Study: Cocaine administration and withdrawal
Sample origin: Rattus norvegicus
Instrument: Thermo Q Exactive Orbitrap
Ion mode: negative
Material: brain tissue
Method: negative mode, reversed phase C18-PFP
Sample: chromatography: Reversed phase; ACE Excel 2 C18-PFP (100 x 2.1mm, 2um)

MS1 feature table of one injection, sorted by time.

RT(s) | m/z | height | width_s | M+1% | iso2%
301 | 407.3 | 1.3e6 | 2 | 27 | 4
301 | 837.5 | 2.4e5 | 1 | 59 | 17
301 | 943.4 | 4.3e4 | 3 | 38 | 22
301 | 257.2 | 3.9e4 | 2 | 20 | 9
301 | 239.2 | 3.9e4 | 2 | - | -
302 | 223.2 | 1.0e5 | 2 | 17 | -
302 | 267.2 | 5.7e4 | 3 | 25 | -
302 | 447.2 | 4.2e4 | 2 | 22 | -
302 | 279.2 | 4.8e4 | 2 | 26 | -
302 | 316.2 | 4.5e4 | 2 | - | -
302 | 227.2 | 4.2e4 | 2 | 21 | -
303 | 243.2 | 1.4e6 | 2 | 14 | 2
304 | 269.2 | 2.7e5 | 3 | 19 | -
304 | 221.2 | 1.6e6 | 2 | 15 | -
304 | 267.1 | 4.7e4 | 2 | - | -
304 | 194.1 | 3.9e4 | 2 | - | -
304 | 277.1 | 4.6e5 | 2 | 18 | -
304 | 197.1 | 1.3e5 | 2 | 12 | -
304 | 255.2 | 1.2e5 | 2 | 16 | -
305 | 317.2 | 7.7e4 | 2 | - | -
305 | 462.9 | 4.6e4 | 2 | - | -
306 | 249.1 | 2.3e5 | 2 | 20 | 4
307 | 315.4 | 4.9e4 | 3 | - | -
307 | 271.3 | 5.1e5 | 3 | 16 | 5
307 | 293.2 | 4.6e4 | 6 | - | -
307 | 241.2 | 2.4e5 | 2 | 15 | -
308 | 317.2 | 2.6e5 | 2 | 19 | -
308 | 659.3 | 1.2e5 | 2 | 38 | -
308 | 681.4 | 4.5e4 | 2 | 36 | -
308 | 635.3 | 6.2e5 | 2 | 30 | 7
308 | 295.3 | 1.8e5 | 3 | 17 | -
309 | 657.3 | 1.9e5 | 2 | 36 | -
309 | 448.4 | 5.2e4 | 2 | 42 | 16
309 | 304.3 | 4.7e4 | 2 | 33 | -
309 | 267.3 | 6.2e4 | 2 | - | -
309 | 319.3 | 4.4e4 | 3 | 33 | -
309 | 223.2 | 1.8e6 | 2 | 16 | 2
309 | 391.3 | 1.4e5 | 1 | 36 | -
310 | 247.2 | 9.1e6 | 1 | 16 | 2
310 | 211.2 | 2.0e5 | 2 | 12 | -
310 | 494.8 | 1.5e5 | 1 | - | -
310 | 399.0 | 7.4e4 | 2 | - | -
310 | 199.2 | 9.1e5 | 1 | 16 | 2
311 | 661.3 | 4.1e5 | 2 | 30 | -
311 | 683.3 | 1.3e5 | 2 | 35 | 13
311 | 330.3 | 6.1e4 | 2 | - | -
311 | 285.3 | 5.6e4 | 2 | - | -
311 | 339.4 | 1.4e5 | 8 | - | -
311 | 445.2 | 8.1e4 | 2 | 31 | -
312 | 397.4 | 1.5e5 | 5 | - | -
313 | 340.4 | 4.1e4 | 6 | - | -
313 | 265.2 | 1.1e5 | 2 | 11 | -
313 | 357.0 | 9.0e4 | 2 | 21 | -
313 | 91.0 | 5.3e4 | 6 | 8 | -
313 | 261.2 | 4.6e4 | 2 | 24 | -
313 | 225.2 | 4.9e6 | 2 | 16 | 2
313 | 398.8 | 1.5e6 | 5 | - | -
313 | 297.2 | 4.6e5 | 2 | 21 | -
313 | 354.2 | 3.3e5 | 3 | - | -
313 | 286.2 | 6.6e4 | 2 | - | -
314 | 501.1 | 8.0e4 | 2 | 31 | 21
314 | 581.0 | 6.4e4 | 2 | 42 | -
314 | 663.2 | 4.8e4 | 2 | - | -
314 | 249.2 | 1.3e7 | 2 | 17 | 2
314 | 281.3 | 3.8e6 | 5 | 20 | 3
314 | 498.8 | 2.6e5 | 2 | 37 | -
314 | 273.2 | 8.2e4 | 2 | 18 | -
314 | 498.2 | 6.2e4 | 4 | - | -
314 | 569.2 | 5.0e4 | 2 | - | -
315 | 213.2 | 1.0e7 | 2 | 13 | 1
315 | 398.1 | 5.0e5 | 2 | - | -
315 | 604.9 | 2.5e5 | 2 | 51 | -
315 | 463.0 | 1.2e5 | 2 | - | -
315 | 591.3 | 1.1e5 | 2 | 32 | -
315 | 237.2 | 7.5e4 | 3 | - | -
315 | 441.3 | 4.1e4 | 2 | 47 | 25
315 | 299.2 | 1.4e6 | 2 | 22 | 3
315 | 354.9 | 1.3e6 | 5 | 17 | -
315 | 365.1 | 4.2e4 | 2 | - | -
315 | 821.6 | 3.8e4 | 10 | - | -
315 | 400.0 | 2.7e5 | 4 | 20 | -
315 | 293.2 | 5.0e4 | 2 | - | -
315 | 233.2 | 4.8e4 | 2 | - | -
315 | 372.9 | 4.7e4 | 6 | 40 | -
316 | 275.3 | 2.6e6 | 1 | 18 | -
316 | 951.6 | 7.1e4 | 2 | - | -
316 | 419.2 | 4.8e4 | 5 | 34 | -
317 | 311.2 | 6.6e5 | 2 | 18 | 7
317 | 951.2 | 6.9e4 | 5 | - | -
317 | 263.3 | 5.0e4 | 3 | - | -
317 | 394.9 | 4.9e4 | 2 | - | -
317 | 251.2 | 2.0e6 | 2 | 18 | -
317 | 239.2 | 8.2e5 | 2 | 15 | -
317 | 287.2 | 4.4e4 | 1 | 16 | -
317 | 928.4 | 4.0e4 | 2 | 58 | -
317 | 617.3 | 8.5e5 | 2 | 29 | -
317 | 638.9 | 4.2e4 | 2 | - | -
318 | 764.1 | 5.1e4 | 5 | - | -
318 | 518.3 | 4.7e4 | 3 | 44 | -
318 | 254.4 | 1.7e6 | 1 | - | -
318 | 593.3 | 8.9e5 | 1 | 30 | -
318 | 353.3 | 6.4e4 | 1 | - | -
318 | 256.4 | 5.4e4 | 1 | - | -
318 | 421.4 | 5.2e4 | 2 | - | -
318 | 227.3 | 6.5e6 | 2 | 17 | 1
319 | 569.3 | 7.3e5 | 2 | 28 | 8
319 | 494.3 | 1.0e5 | 2 | 42 | -
319 | 528.7 | 5.7e4 | 2 | - | -
319 | 660.4 | 4.9e4 | 2 | - | -
319 | 505.0 | 4.8e4 | 2 | - | -
319 | 301.2 | 2.0e7 | 2 | 23 | 3
319 | 277.3 | 1.2e7 | 2 | 19 | 3
319 | 602.7 | 8.8e5 | 2 | 9 | -
319 | 577.8 | 1.2e5 | 2 | - | -
319 | 579.8 | 9.7e4 | 2 | 35 | -
319 | 633.3 | 8.9e4 | 3 | - | -
319 | 634.3 | 6.7e4 | 3 | - | -
319 | 385.2 | 5.7e4 | 1 | - | -
319 | 951.8 | 4.0e4 | 4 | - | -
320 | 554.6 | 2.9e5 | 2 | 30 | -
320 | 265.2 | 1.3e5 | 2 | 23 | -
320 | 323.2 | 4.1e4 | 2 | - | -
320 | 359.4 | 3.7e4 | 2 | - | -
320 | 506.3 | 7.9e5 | 3 | - | -
320 | 325.2 | 6.5e5 | 2 | 20 | -
320 | 530.5 | 6.2e5 | 2 | 43 | -
320 | 365.4 | 2.4e5 | 3 | 29 | 7
320 | 609.0 | 6.6e4 | 3 | 50 | -
320 | 940.1 | 6.6e4 | 3 | - | -
320 | 481.3 | 5.6e4 | 3 | - | -
320 | 504.4 | 4.8e4 | 3 | - | -
320 | 654.9 | 4.5e4 | 2 | - | -
320 | 889.3 | 4.3e4 | 3 | - | -
320 | 253.2 | 7.5e7 | 2 | 16 | 2
320 | 506.9 | 7.6e6 | 2 | 25 | 6
320 | 505.8 | 7.0e5 | 3 | - | -
320 | 298.9 | 2.1e5 | 2 | 23 | -
320 | 749.1 | 1.5e5 | 15 | - | -
320 | 584.8 | 9.9e4 | 2 | - | -
320 | 529.5 | 7.4e4 | 3 | - | -
320 | 674.5 | 4.7e4 | 2 | - | -
320 | 698.6 | 4.6e4 | 5 | 66 | -
320 | 656.8 | 4.2e4 | 3 | - | -
321 | 619.3 | 1.5e6 | 2 | 29 | 9
321 | 494.9 | 1.8e5 | 1 | - | -
321 | 941.2 | 6.9e4 | 2 | - | -
321 | 684.2 | 6.4e4 | 2 | 46 | -
321 | 497.0 | 5.4e4 | 2 | - | -
321 | 241.3 | 2.5e6 | 3 | 17 | 2
321 | 520.3 | 8.5e4 | 1 | - | -
321 | 641.4 | 7.1e4 | 4 | 24 | -
321 | 945.1 | 4.2e4 | 2 | 78 | -
322 | 595.3 | 1.6e6 | 1 | 29 | 8
322 | 763.0 | 9.8e4 | 5 | - | -
322 | 750.2 | 7.9e4 | 11 | - | -
322 | 235.2 | 6.4e4 | 1 | - | -
322 | 939.2 | 4.6e4 | 3 | - | -
322 | 764.3 | 4.5e4 | 4 | - | -
322 | 315.4 | 3.8e4 | 1 | - | -
322 | 327.2 | 2.6e6 | 2 | 21 | -
322 | 789.7 | 7.4e4 | 2 | - | -
323 | 303.3 | 2.3e7 | 2 | 23 | 3
323 | 607.0 | 8.2e5 | 1 | 49 | -
323 | 481.3 | 6.8e5 | 2 | 33 | 14
323 | 606.3 | 4.5e5 | 1 | - | -
323 | 630.6 | 2.5e5 | 2 | 26 | -
323 | 635.0 | 1.2e5 | 2 | 56 | -
323 | 348.9 | 9.3e4 | 2 | 30 | -
323 | 557.1 | 8.0e4 | 2 | - | -
323 | 387.2 | 6.8e4 | 2 | - | -
323 | 532.8 | 6.1e4 | 4 | - | -
323 | 919.9 | 4.7e4 | 2 | - | -
323 | 279.3 | 3.9e7 | 2 | 17 | 2
323 | 558.9 | 1.5e6 | 2 | 36 | -
323 | 582.8 | 9.3e5 | 1 | 35 | 14
323 | 339.2 | 3.1e5 | 2 | - | -
323 | 857.6 | 1.7e5 | 8 | 63 | 17
323 | 340.3 | 1.3e5 | 2 | 32 | -
323 | 787.2 | 6.1e4 | 2 | - | -
323 | 653.4 | 4.4e4 | 4 | 37 | -
323 | 720.8 | 4.3e4 | 3 | - | -
323 | 611.3 | 4.2e4 | 2 | - | -
323 | 843.6 | 4.1e4 | 4 | - | -
324 | 583.4 | 2.1e5 | 3 | - | -
324 | 593.3 | 5.5e4 | 3 | - | -
324 | 546.3 | 5.2e4 | 4 | - | -
324 | 621.4 | 1.2e5 | 2 | 32 | -
324 | 804.0 | 8.4e4 | 6 | - | -
324 | 291.3 | 7.9e4 | 3 | - | -
324 | 496.2 | 4.0e4 | 3 | - | -
324 | 267.3 | 3.7e6 | 2 | 20 | 3
324 | 547.2 | 6.4e4 | 3 | - | -
324 | 791.2 | 5.3e4 | 4 | - | -
324 | 571.2 | 5.2e4 | 3 | - | -
325 | 329.3 | 9.7e6 | 1 | 21 | -
325 | 351.3 | 2.3e5 | 2 | 24 | 21
325 | 888.9 | 8.5e4 | 4 | 49 | -
325 | 221.2 | 8.3e4 | 2 | 25 | -
325 | 659.7 | 8.2e4 | 2 | - | -
325 | 658.9 | 7.1e4 | 3 | - | -
325 | 660.8 | 6.2e4 | 2 | - | -
325 | 764.0 | 4.7e4 | 7 | - | -
325 | 286.5 | 1.1e5 | 2 | 15 | -
325 | 877.6 | 8.6e4 | 2 | - | -
325 | 874.8 | 8.1e4 | 6 | - | -
325 | 381.4 | 5.7e4 | 2 | 21 | -
325 | 544.5 | 4.1e4 | 3 | - | -
325 | 522.2 | 5.6e5 | 2 | 36 | 8
325 | 584.5 | 6.3e4 | 2 | - | -
326 | 305.3 | 7.0e6 | 2 | 20 | 3
326 | 509.6 | 6.0e5 | 3 | - | -
326 | 597.4 | 2.3e5 | 2 | - | -
326 | 367.3 | 8.9e4 | 2 | - | -
326 | 943.5 | 6.1e4 | 4 | - | -
326 | 610.8 | 5.7e4 | 2 | 44 | -
326 | 898.1 | 5.2e4 | 3 | - | -
326 | 403.4 | 5.0e4 | 3 | - | -
326 | 368.4 | 4.1e4 | 3 | 28 | -
326 | 255.3 | 7.3e7 | 2 | 15 | 2
326 | 510.9 | 9.2e6 | 2 | 28 | 5
326 | 510.1 | 1.7e6 | 1 | - | -
326 | 873.6 | 8.2e4 | 4 | - | -
326 | 587.3 | 5.5e4 | 2 | - | -
326 | 534.7 | 5.3e4 | 3 | - | -
326 | 600.6 | 4.9e4 | 2 | 52 | -
326 | 637.4 | 4.4e4 | 2 | 44 | -
327 | 875.2 | 1.6e5 | 3 | 56 | -
327 | 790.2 | 1.3e5 | 10 | - | -
327 | 588.2 | 6.5e4 | 2 | - | -
327 | 955.0 | 3.8e4 | 4 | - | -
327 | 473.3 | 1.8e6 | 2 | 35 | 6
327 | 536.9 | 4.0e5 | 3 | 23 | 7
327 | 293.3 | 1.4e5 | 2 | 20 | -
327 | 536.0 | 8.2e4 | 3 | - | -
327 | 890.8 | 4.7e4 | 4 | - | -
327 | 536.6 | 4.1e5 | 3 | 57 | -
327 | 267.4 | 1.7e5 | 2 | - | -
327 | 498.4 | 1.1e5 | 2 | 19 | -
327 | 662.9 | 5.8e4 | 4 | - | -
327 | 326.3 | 5.3e4 | 4 | - | -
327 | 832.4 | 4.5e4 | 2 | - | -
327 | 901.3 | 3.8e4 | 11 | - | -
328 | 562.8 | 1.5e7 | 1 | 31 | 5
328 | 326.9 | 3.0e5 | 2 | 18 | -
328 | 586.6 | 1.7e5 | 2 | - | -
328 | 613.1 | 1.2e5 | 3 | 52 | -
328 | 439.2 | 5.8e4 | 2 | - | -
328 | 394.3 | 4.7e4 | 2 | - | -
328 | 684.9 | 4.3e4 | 3 | - | -
328 | 878.3 | 4.1e4 | 4 | - | -
328 | 685.8 | 3.9e4 | 3 | - | -
328 | 973.2 | 3.9e4 | 3 | - | -
328 | 281.3 | 8.4e7 | 2 | 18 | 2
328 | 627.0 | 1.1e5 | 2 | 27 | -
328 | 585.6 | 7.9e4 | 2 | - | -
328 | 911.4 | 7.1e4 | 2 | 66 | -
328 | 379.1 | 7.0e4 | 2 | - | -
329 | 561.9 | 4.8e5 | 2 | - | -
329 | 640.4 | 2.4e5 | 1 | 34 | -
329 | 911.1 | 9.9e4 | 3 | 30 | -
329 | 835.7 | 9.7e4 | 3 | 28 | -
329 | 956.3 | 4.3e4 | 2 | - | -
329 | 969.7 | 4.0e4 | 2 | 92 | -
329 | 551.0 | 1.6e5 | 2 | 19 | -
329 | 346.4 | 8.6e4 | 43 | - | -
329 | 863.7 | 4.6e4 | 7 | - | -
329 | 331.3 | 2.8e6 | 2 | 25 | -
329 | 270.3 | 5.4e5 | 3 | - | -
329 | 248.2 | 1.8e5 | 2 | 23 | -
329 | 875.4 | 1.3e5 | 5 | - | -
329 | 612.6 | 8.4e4 | 3 | - | -
329 | 505.5 | 6.2e4 | 2 | - | -
329 | 805.2 | 4.0e4 | 8 | - | -
329 | 890.0 | 3.9e4 | 5 | - | -
330 | 834.6 | 2.3e5 | 6 | 33 | -
330 | 831.6 | 8.8e4 | 10 | - | -
330 | 302.5 | 6.1e4 | 2 | - | -
330 | 873.3 | 3.9e4 | 3 | - | -
330 | 205.2 | 1.0e6 | 2 | 12 | 1
330 | 832.9 | 1.4e5 | 3 | - | -
330 | 450.3 | 1.2e5 | 2 | 30 | -
330 | 319.4 | 6.9e4 | 2 | 25 | -
331 | 269.3 | 3.3e6 | 3 | - | -
331 | 833.5 | 4.2e5 | 7 | - | -
331 | 271.3 | 7.2e4 | 3 | - | -
331 | 849.5 | 5.2e4 | 4 | - | -
331 | 307.3 | 6.0e5 | 2 | 21 | 4
331 | 855.2 | 3.9e4 | 6 | 69 | -
332 | 715.5 | 4.4e4 | 9 | 46 | -
332 | 645.6 | 3.6e5 | 4 | 48 | 20
332 | 357.2 | 5.1e4 | 3 | 32 | -
332 | 850.5 | 4.4e4 | 8 | - | -
332 | 381.5 | 3.8e4 | 2 | - | -
332 | 889.3 | 7.0e4 | 7 | - | -
332 | 357.3 | 4.5e4 | 2 | 36 | -
333 | 295.3 | 5.2e5 | 3 | 22 | -
333 | 500.3 | 1.4e5 | 2 | 29 | 11
333 | 875.2 | 1.1e5 | 9 | - | -
333 | 714.5 | 8.8e4 | 11 | - | -
334 | 476.4 | 1.9e5 | 2 | 26 | -
334 | 832.6 | 6.9e4 | 2 | - | -
334 | 648.6 | 5.2e4 | 6 | - | -
334 | 559.5 | 4.9e4 | 3 | - | -
335 | 403.4 | 7.5e4 | 2 | - | -
335 | 876.4 | 6.3e4 | 9 | - | -
335 | 873.5 | 5.0e4 | 7 | - | -
335 | 674.6 | 4.1e4 | 7 | - | -
335 | 655.4 | 3.9e4 | 2 | - | -
335 | 315.5 | 3.8e4 | 2 | - | -
335 | 318.6 | 2.2e7 | 2 | 18 | 2
335 | 317.6 | 4.8e6 | 2 | - | -
335 | 637.4 | 8.5e5 | 1 | 31 | -
335 | 316.6 | 5.3e5 | 2 | - | -
335 | 636.5 | 3.1e5 | 1 | - | -
335 | 364.2 | 1.2e5 | 2 | 18 | -
335 | 333.3 | 1.3e5 | 13 | - | -
335 | 759.6 | 5.8e4 | 2 | 73 | -
336 | 353.3 | 3.1e5 | 2 | 33 | 7
336 | 602.1 | 1.8e5 | 2 | 37 | -
336 | 601.4 | 1.3e5 | 2 | - | -
336 | 616.1 | 5.5e4 | 1 | - | -
336 | 634.9 | 4.8e4 | 3 | - | -
336 | 615.3 | 4.1e4 | 2 | - | -
336 | 283.3 | 3.0e7 | 2 | 18 | 2
336 | 566.8 | 1.5e6 | 3 | 30 | 7
336 | 566.0 | 2.4e5 | 1 | - | -
336 | 329.2 | 9.0e4 | 4 | - | -
337 | 328.9 | 6.8e4 | 2 | - | -
337 | 884.6 | 5.6e4 | 6 | - | -
337 | 381.0 | 4.7e4 | 1 | 31 | -
337 | 896.9 | 3.8e4 | 7 | - | -
337 | 367.2 | 5.0e4 | 2 | 33 | 28
337 | 914.5 | 3.8e4 | 8 | - | -
338 | 889.3 | 6.6e4 | 17 | - | -
338 | 883.6 | 9.0e4 | 6 | - | -
338 | 890.3 | 6.0e4 | 14 | - | -
338 | 855.5 | 5.7e4 | 5 | 39 | -
339 | 309.3 | 4.2e5 | 2 | 20 | -
339 | 345.3 | 3.2e5 | 46 | - | -
339 | 363.2 | 4.1e4 | 2 | - | -
339 | 478.3 | 1.2e5 | 2 | 29 | -
339 | 784.4 | 6.2e4 | 5 | 36 | 25
340 | 555.4 | 3.9e4 | 3 | - | -
340 | 568.0 | 4.9e4 | 2 | - | -
340 | 841.2 | 4.1e4 | 15 | - | -
340 | 554.1 | 3.9e4 | 3 | - | -
341 | 452.3 | 9.7e4 | 2 | 22 | -
341 | 617.6 | 4.5e4 | 5 | 42 | -
342 | 840.1 | 9.0e4 | 10 | - | -
342 | 855.2 | 5.9e4 | 3 | - | -
342 | 587.6 | 4.7e4 | 4 | 26 | -
343 | 561.8 | 5.6e4 | 2 | 35 | 21
344 | 478.3 | 6.8e5 | 2 | 26 | 5
344 | 297.3 | 2.1e5 | 2 | 22 | 20
344 | 854.0 | 6.1e4 | 9 | - | -
344 | 583.9 | 4.5e4 | 2 | 23 | 13
344 | 604.0 | 6.0e4 | 2 | 38 | 22
344 | 874.8 | 5.5e4 | 15 | - | -
344 | 617.9 | 4.8e4 | 3 | 36 | -
345 | 860.6 | 1.6e5 | 9 | 42 | -
345 | 875.4 | 9.2e4 | 15 | - | -
345 | 581.5 | 4.2e4 | 3 | 33 | -
345 | 964.3 | 3.9e4 | 6 | - | -
346 | 580.2 | 3.9e4 | 3 | - | -
346 | 389.2 | 1.9e5 | 2 | 30 | -
346 | 859.6 | 1.7e5 | 6 | - | -
346 | 301.2 | 8.0e4 | 2 | 27 | -
346 | 315.2 | 4.2e4 | 3 | - | -
346 | 881.4 | 3.8e4 | 10 | - | -
347 | 643.6 | 9.8e4 | 3 | 47 | -
347 | 627.5 | 7.1e4 | 4 | 33 | 25
347 | 764.5 | 6.9e4 | 14 | - | -
347 | 314.2 | 6.2e4 | 5 | - | -
347 | 853.7 | 4.2e4 | 3 | - | -
348 | 904.4 | 3.9e4 | 19 | - | -
348 | 351.3 | 3.8e4 | 3 | 38 | -
349 | 277.3 | 2.5e5 | 3 | 21 | -
349 | 365.2 | 8.5e4 | 2 | 23 | -
349 | 350.9 | 7.5e4 | 3 | 18 | -
349 | 259.2 | 7.4e4 | 2 | 22 | 8
349 | 394.9 | 5.9e4 | 2 | 30 | -
352 | 283.3 | 2.6e5 | 4 | 20 | -
352 | 400.9 | 5.4e4 | 3 | 32 | -
352 | 356.9 | 6.0e4 | 5 | 22 | -
352 | 311.4 | 8.2e5 | 2 | 21 | 4
352 | 631.5 | 1.3e5 | 5 | 53 | 20
353 | 253.2 | 1.7e5 | 3 | 22 | -
353 | 326.9 | 5.7e4 | 2 | 28 | -
353 | 370.8 | 5.7e4 | 2 | 15 | 12
353 | 924.1 | 4.4e4 | 10 | - | -
353 | 862.8 | 4.1e4 | 6 | - | -
354 | 874.6 | 7.3e4 | 8 | - | -
354 | 864.0 | 3.9e4 | 6 | - | -
355 | 889.9 | 4.6e4 | 3 | 46 | -
355 | 556.1 | 5.0e4 | 2 | - | -
355 | 570.0 | 4.9e4 | 3 | 29 | -
355 | 415.2 | 4.2e4 | 3 | 37 | -
356 | 480.4 | 3.6e5 | 3 | 35 | 7
357 | 367.4 | 4.6e5 | 3 | 25 | 6
358 | 391.2 | 2.8e5 | 2 | 31 | -
